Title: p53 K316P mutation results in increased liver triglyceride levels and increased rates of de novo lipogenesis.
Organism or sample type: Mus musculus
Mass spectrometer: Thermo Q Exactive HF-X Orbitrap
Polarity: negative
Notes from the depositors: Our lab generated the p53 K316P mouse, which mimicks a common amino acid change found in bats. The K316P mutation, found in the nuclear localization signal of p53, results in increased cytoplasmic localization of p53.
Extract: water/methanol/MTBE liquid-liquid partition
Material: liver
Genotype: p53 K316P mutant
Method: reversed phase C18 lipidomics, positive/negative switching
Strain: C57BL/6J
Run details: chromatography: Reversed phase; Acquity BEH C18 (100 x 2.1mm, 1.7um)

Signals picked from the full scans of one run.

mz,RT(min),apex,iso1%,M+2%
323.013,13.86,1.5e5,-,-
380.997,13.86,1.5e5,-,-
403.001,13.86,1.4e5,-,-
425.258,13.86,1.4e5,-,-
429.016,13.86,1.3e5,-,-
463.021,13.86,1.1e5,-,-
1515.953,13.88,8.5e5,91,43
1799.116,13.88,6.6e5,89,40
1567.981,13.88,5.8e5,95,43
1557.939,13.88,5.1e5,71,61
1609.954,13.88,4.0e5,80,-
1583.942,13.88,2.4e5,65,-
1505.923,13.88,1.9e5,-,-
1535.945,13.88,1.8e5,-,-
296.997,13.88,1.8e5,-,-
326.988,13.88,1.2e5,-,-
344.997,13.88,1.0e5,-,-
425.022,13.88,1.0e5,-,-
1531.933,13.90,4.8e5,80,58
1526.007,13.90,4.1e5,101,-
752.715,13.90,2.6e5,-,-
871.740,13.90,2.4e5,-,-
430.995,13.90,1.6e5,-,-
493.011,13.90,1.4e5,-,-
280.984,13.90,1.3e5,-,-
1093.890,13.92,3.3e5,-,-
939.727,13.92,2.0e5,-,-
897.757,13.92,2.0e5,-,-
1796.210,13.92,1.9e5,-,-
284.997,13.92,1.4e5,-,-
310.178,13.92,1.3e5,-,-
482.989,13.92,1.2e5,-,-
1067.875,13.95,3.0e5,-,-
796.741,13.95,2.5e5,-,-
1119.904,13.95,2.3e5,-,-
248.960,13.95,1.8e5,-,-
864.526,13.95,1.7e5,-,-
332.998,13.95,1.7e5,-,-
497.005,13.95,1.6e5,-,-
794.571,13.95,1.6e5,-,-
410.989,13.95,1.2e5,-,-
491.014,13.95,1.0e5,-,-
218.988,13.95,7.8e4,-,-
1467.019,13.97,4.3e5,-,-
1439.998,13.97,3.0e5,70,38
1413.980,13.97,2.1e5,-,-
232.984,13.97,1.0e5,-,-
334.994,13.97,1.0e5,-,-
501.017,13.97,9.7e4,-,-
442.019,13.97,9.5e4,-,-
1094.894,13.99,2.4e5,-,-
850.563,13.99,2.4e5,-,-
204.989,13.99,1.7e5,-,-
859.693,13.99,1.4e5,-,-
281.003,13.99,1.0e5,-,-
337.029,13.99,9.7e4,-,-
449.023,13.99,7.9e4,-,-
247.000,14.01,1.7e5,-,-
565.050,14.01,1.1e5,-,-
852.575,14.01,1.1e5,-,-
505.031,14.01,9.7e4,-,-
386.988,14.01,9.4e4,-,-
244.985,14.01,9.2e4,-,-
529.031,14.04,8.4e4,-,-
723.982,14.06,4.2e5,-,-
1002.851,14.06,2.9e5,-,-
1165.869,14.06,1.4e5,128,-
648.047,14.06,1.3e5,-,-
925.752,14.08,1.1e6,65,23
899.736,14.08,8.0e5,56,52
416.998,14.08,1.3e5,-,-
499.020,14.08,1.2e5,-,-
228.948,14.08,6.7e4,-,-
727.005,14.10,9.8e5,44,-
976.835,14.10,3.7e5,65,-
535.547,14.10,1.7e5,-,-
1140.863,14.10,1.6e5,-,-
1153.868,14.10,1.5e5,137,-
1179.882,14.10,1.4e5,-,-
413.004,14.10,1.4e5,-,-
431.013,14.10,1.3e5,-,-
466.995,14.10,8.5e4,-,-
441.033,14.10,7.8e4,-,-
213.014,14.10,7.2e4,-,-
514.995,14.10,7.1e4,-,-
700.488,14.13,9.4e5,116,-
341.109,14.13,8.1e5,12,-
949.751,14.13,4.8e5,64,-
740.013,14.13,3.1e5,69,-
1506.041,14.13,2.5e5,107,58
1375.965,14.13,2.3e5,50,-
975.766,14.13,2.1e5,79,-
387.117,14.13,1.5e5,-,-
498.042,14.13,1.4e5,-,-
375.007,14.13,1.2e5,-,-
281.249,14.13,1.1e5,-,-
243.180,14.13,9.1e4,-,-
303.007,14.13,8.9e4,-,-
429.035,14.13,8.6e4,-,-
331.021,14.13,8.2e4,-,-
330.982,14.13,7.7e4,-,-
313.239,14.13,6.9e4,-,-
952.770,14.15,1.7e5,-,-
467.013,14.15,1.6e5,-,-
517.011,14.15,1.4e5,-,-
459.026,14.15,1.3e5,-,-
439.001,14.15,1.3e5,-,-
511.039,14.15,1.2e5,-,-
878.595,14.15,1.1e5,-,-
593.045,14.15,1.1e5,-,-
421.011,14.15,9.6e4,-,-
1423.963,14.17,1.0e6,82,-
1481.031,14.17,9.1e5,53,18
451.001,14.17,1.4e5,-,-
255.233,14.17,1.4e5,-,-
1466.969,14.17,1.3e5,-,-
545.043,14.17,1.3e5,-,-
276.991,14.17,1.3e5,-,-
1517.967,14.17,1.2e5,-,-
475.001,14.17,1.2e5,-,-
464.998,14.17,1.1e5,-,-
517.030,14.17,9.9e4,-,-
563.034,14.17,8.8e4,-,-
1471.959,14.19,4.2e5,-,-
218.736,14.19,2.4e5,-,-
1470.949,14.19,2.4e5,-,-
537.018,14.19,1.6e5,-,-
465.017,14.19,1.4e5,-,-
1497.976,14.19,1.4e5,-,-
403.020,14.19,1.0e5,-,-
419.033,14.19,9.4e4,-,-
467.033,14.19,9.3e4,-,-
426.983,14.19,9.2e4,-,-
446.989,14.19,7.1e4,-,-
1121.922,14.22,7.6e5,65,-
862.592,14.22,4.4e5,-,-
899.773,14.22,1.8e5,-,-
1061.901,14.22,1.7e5,-,-
964.136,14.22,1.4e5,-,-
218.728,14.22,1.4e5,-,-
861.599,14.22,1.1e5,-,-
288.991,14.22,1.1e5,-,-
407.014,14.22,9.7e4,-,-
425.258,14.22,9.1e4,-,-
399.025,14.22,8.3e4,-,-
262.994,14.22,7.4e4,-,-
1035.885,14.24,5.3e5,73,44
873.757,14.24,3.7e5,59,-
302.220,14.24,2.1e5,-,-
941.742,14.24,1.8e5,-,-
439.019,14.24,1.2e5,-,-
360.991,14.24,1.2e5,-,-
835.533,14.24,1.2e5,-,-
674.484,14.24,1.1e5,-,-
463.039,14.24,1.0e5,-,-
377.086,14.24,1.0e5,-,-
1796.209,14.24,1.0e5,116,-
367.907,14.24,9.9e4,-,-
533.043,14.24,9.7e4,-,-
456.992,14.24,8.9e4,-,-
475.038,14.24,7.8e4,-,-
354.204,14.24,7.7e4,-,-
449.042,14.24,5.7e4,-,-
928.836,14.26,4.1e5,64,-
954.852,14.26,3.7e5,-,-
951.765,14.26,2.5e5,-,-
927.948,14.26,1.6e5,-,-
527.014,14.26,1.4e5,-,-
267.144,14.26,1.1e5,-,-
1445.949,14.26,1.1e5,101,-
497.004,14.26,1.1e5,-,-
515.033,14.26,9.6e4,-,-
1009.870,14.29,5.4e5,81,-
902.819,14.29,3.2e5,62,-
341.004,14.29,1.7e5,-,-
381.232,14.29,1.5e5,-,-
302.204,14.29,1.5e5,-,-
549.563,14.29,1.3e5,-,-
489.017,14.29,1.3e5,-,-
587.015,14.29,1.2e5,-,-
567.007,14.29,1.1e5,-,-
540.992,14.29,1.0e5,-,-
509.024,14.29,9.7e4,-,-
319.000,14.31,1.4e5,-,-
412.986,14.31,1.1e5,-,-
533.004,14.31,1.0e5,-,-
316.948,14.31,9.5e4,-,-
399.007,14.31,9.3e4,-,-
601.031,14.31,9.1e4,-,-
295.001,14.31,9.0e4,-,-
436.985,14.31,8.7e4,-,-
581.047,14.31,8.6e4,-,-
228.945,14.31,7.6e4,-,-
378.981,14.31,7.2e4,-,-
680.034,14.33,1.4e5,-,-
305.003,14.33,1.4e5,-,-
683.043,14.33,1.4e5,-,-
490.995,14.33,1.3e5,-,-
535.001,14.33,1.2e5,-,-
366.981,14.33,1.0e5,-,-
471.025,14.33,8.9e4,-,-
473.043,14.33,8.1e4,-,-
220.984,14.33,7.4e4,-,-
386.988,14.35,1.4e5,-,-
243.180,14.35,1.1e5,-,-
310.994,14.35,1.1e5,-,-
244.985,14.35,8.4e4,-,-
524.998,14.35,8.4e4,-,-
337.029,14.35,7.8e4,-,-
384.991,14.35,7.8e4,-,-
927.767,14.37,1.3e6,52,16
863.515,14.37,4.4e5,-,-
723.479,14.37,2.7e5,-,-
299.259,14.37,1.0e5,-,-
862.523,14.37,1.0e5,-,-
492.991,14.37,9.9e4,-,-
232.984,14.37,9.6e4,-,-
501.017,14.37,8.9e4,-,-
701.494,14.40,7.2e5,91,-
715.005,14.40,4.8e5,-,-
875.734,14.40,1.8e5,-,-
264.991,14.40,1.6e5,-,-
392.997,14.42,1.5e5,-,-
451.019,14.42,1.2e5,-,-
479.014,14.42,1.1e5,-,-
387.007,14.42,9.3e4,-,-
1004.867,14.44,3.4e5,-,-
953.782,14.44,2.6e5,62,-
715.507,14.44,1.6e5,-,-
313.048,14.44,1.5e5,-,-
569.024,14.44,1.3e5,-,-
513.036,14.44,1.0e5,-,-
491.014,14.44,7.6e4,-,-
1405.000,14.46,9.3e5,48,16
863.546,14.46,5.2e5,37,-
1083.907,14.46,3.9e5,54,-
1483.046,14.46,2.0e5,-,-
1432.019,14.46,1.9e5,-,-
727.511,14.46,1.8e5,104,-
862.542,14.46,1.1e5,-,-
543.047,14.46,1.1e5,-,-
483.046,14.46,1.1e5,-,-
396.992,14.46,1.0e5,-,-
449.023,14.46,9.7e4,-,-
365.024,14.46,8.3e4,-,-
417.036,14.46,7.6e4,-,-
862.621,14.48,4.9e5,-,-
1457.032,14.48,4.6e5,51,-
1508.058,14.48,3.0e5,93,48
563.579,14.48,2.1e5,-,-
298.072,14.48,1.4e5,-,-
428.997,14.48,1.4e5,-,-
493.011,14.48,1.2e5,-,-
367.001,14.48,1.1e5,-,-
491.032,14.48,9.8e4,-,-
344.979,14.48,8.9e4,-,-
305.023,14.48,8.6e4,-,-
266.987,14.51,2.3e5,-,-
1479.013,14.51,2.1e5,-,-
1421.946,14.51,1.5e5,78,87
541.031,14.51,1.5e5,-,-
471.007,14.51,1.2e5,-,-
485.004,14.51,1.2e5,-,-
354.982,14.51,1.0e5,-,-
1448.970,14.53,6.9e5,-,-
1426.983,14.53,3.0e5,-,-
1470.950,14.53,2.7e5,103,-
1474.981,14.53,2.5e5,-,-
805.580,14.53,1.9e5,-,-
461.004,14.53,1.3e5,-,-
497.024,14.53,1.3e5,-,-
862.559,14.53,1.1e5,-,-
466.995,14.53,9.5e4,-,-
424.986,14.53,8.2e4,-,-
371.014,14.53,8.1e4,-,-
1063.918,14.55,6.4e5,77,-
956.866,14.55,6.3e5,69,-
1799.115,14.55,6.1e5,89,40
353.201,14.55,4.1e5,24,-
408.992,14.55,1.6e5,-,-
1796.212,14.55,1.5e5,-,-
377.086,14.55,1.5e5,-,-
451.039,14.55,1.3e5,-,-
583.040,14.55,1.3e5,-,-
477.017,14.55,1.2e5,-,-
316.948,14.55,1.2e5,-,-
284.997,14.55,1.2e5,-,-
290.987,14.55,1.1e5,-,-
595.002,14.55,1.0e5,-,-
475.039,14.55,9.9e4,-,-
444.992,14.55,9.0e4,-,-
312.992,14.55,8.8e4,-,-
220.984,14.55,8.5e4,-,-
1114.912,14.58,2.7e5,86,-
242.986,14.58,1.6e5,-,-
485.280,14.58,1.5e5,-,-
467.014,14.58,1.4e5,-,-
605.625,14.58,1.3e5,-,-
381.232,14.58,1.3e5,-,-
511.001,14.58,1.2e5,-,-
367.907,14.58,1.2e5,-,-
651.056,14.58,1.1e5,-,-
515.053,14.58,1.1e5,-,-
441.034,14.58,8.1e4,-,-
1696.219,14.60,5.0e5,96,60
742.541,14.60,4.2e5,-,-
1473.978,14.60,2.7e5,-,-
1469.946,14.60,2.4e5,-,-
356.998,14.60,1.7e5,-,-
551.034,14.60,1.5e5,-,-
268.985,14.60,1.4e5,-,-
498.042,14.60,1.3e5,-,-
515.034,14.60,1.2e5,-,-
459.008,14.60,1.2e5,-,-
496.099,14.60,1.2e5,-,-
456.992,14.60,1.1e5,-,-
421.011,14.60,1.0e5,-,-
419.032,14.60,9.3e4,-,-
461.023,14.60,9.2e4,-,-
213.014,14.60,7.0e4,-,-
802.563,14.62,7.9e5,-,-
826.562,14.62,6.7e5,47,-
767.544,14.62,5.9e5,-,-
762.509,14.62,4.7e5,46,-
854.594,14.62,4.3e5,64,-
790.542,14.62,4.3e5,55,-
850.563,14.62,4.2e5,51,-
831.597,14.62,3.5e5,-,-
770.572,14.62,3.1e5,-,-
744.555,14.62,1.9e5,-,-
591.610,14.62,1.4e5,-,-
336.991,14.62,1.3e5,-,-
218.988,14.62,1.3e5,-,-
364.984,14.62,1.2e5,-,-
425.004,14.62,1.1e5,-,-
487.001,14.62,1.1e5,-,-
275.166,14.62,1.0e5,-,-
476.998,14.62,1.0e5,-,-
425.023,14.62,1.0e5,-,-
502.996,14.62,1.0e5,-,-
313.010,14.62,9.6e4,-,-
232.984,14.62,9.2e4,-,-
1716.244,14.64,3.0e5,76,-
286.993,14.64,2.3e5,-,-
455.014,14.64,1.7e5,-,-
545.005,14.64,1.6e5,-,-
531.027,14.64,1.2e5,-,-
394.995,14.64,1.2e5,-,-
535.002,14.64,1.0e5,-,-
443.013,14.64,9.4e4,-,-
379.020,14.64,8.5e4,-,-
955.799,14.67,4.5e5,42,-
235.926,14.67,2.2e5,-,-
411.007,14.67,1.4e5,-,-
454.995,14.67,1.4e5,-,-
292.984,14.67,1.4e5,-,-
521.023,14.67,1.3e5,-,-
475.002,14.67,8.8e4,-,-
390.982,14.67,7.9e4,-,-
335.013,14.67,7.6e4,-,-
577.593,14.69,1.5e5,-,-
223.028,14.69,1.4e5,-,-
280.984,14.69,1.2e5,-,-
396.991,14.69,1.1e5,-,-
436.986,14.69,1.1e5,-,-
260.996,14.69,9.2e4,-,-
929.784,14.71,1.1e6,60,26
903.767,14.71,1.0e6,55,-
242.176,14.71,6.8e5,-,-
271.001,14.71,9.6e4,-,-
407.013,14.71,8.0e4,-,-
1111.937,14.73,4.0e5,65,-
218.733,14.73,2.7e5,-,-
249.978,14.73,2.1e5,-,-
475.020,14.73,1.6e5,-,-
281.003,14.73,1.5e5,-,-
339.007,14.73,1.4e5,-,-
379.001,14.73,1.4e5,-,-
435.007,14.73,1.3e5,-,-
326.988,14.73,1.3e5,-,-
465.017,14.73,1.3e5,-,-
601.030,14.73,1.2e5,-,-
424.986,14.73,9.0e4,-,-
485.024,14.73,8.7e4,-,-
371.014,14.73,8.4e4,-,-
478.995,14.73,7.7e4,-,-
533.043,14.76,1.2e5,-,-
240.990,14.76,1.0e5,-,-
511.020,14.76,9.9e4,-,-
245.004,14.76,8.7e4,-,-
305.023,14.76,8.7e4,-,-
889.101,14.78,4.8e5,-,-
918.851,14.78,3.2e5,-,-
1419.106,14.78,2.4e5,-,-
768.552,14.78,2.2e5,-,-
297.244,14.78,1.6e5,-,-
1865.946,14.78,1.5e5,-,-
395.013,14.78,1.4e5,-,-
1228.831,14.78,1.4e5,-,-
367.019,14.78,1.3e5,-,-
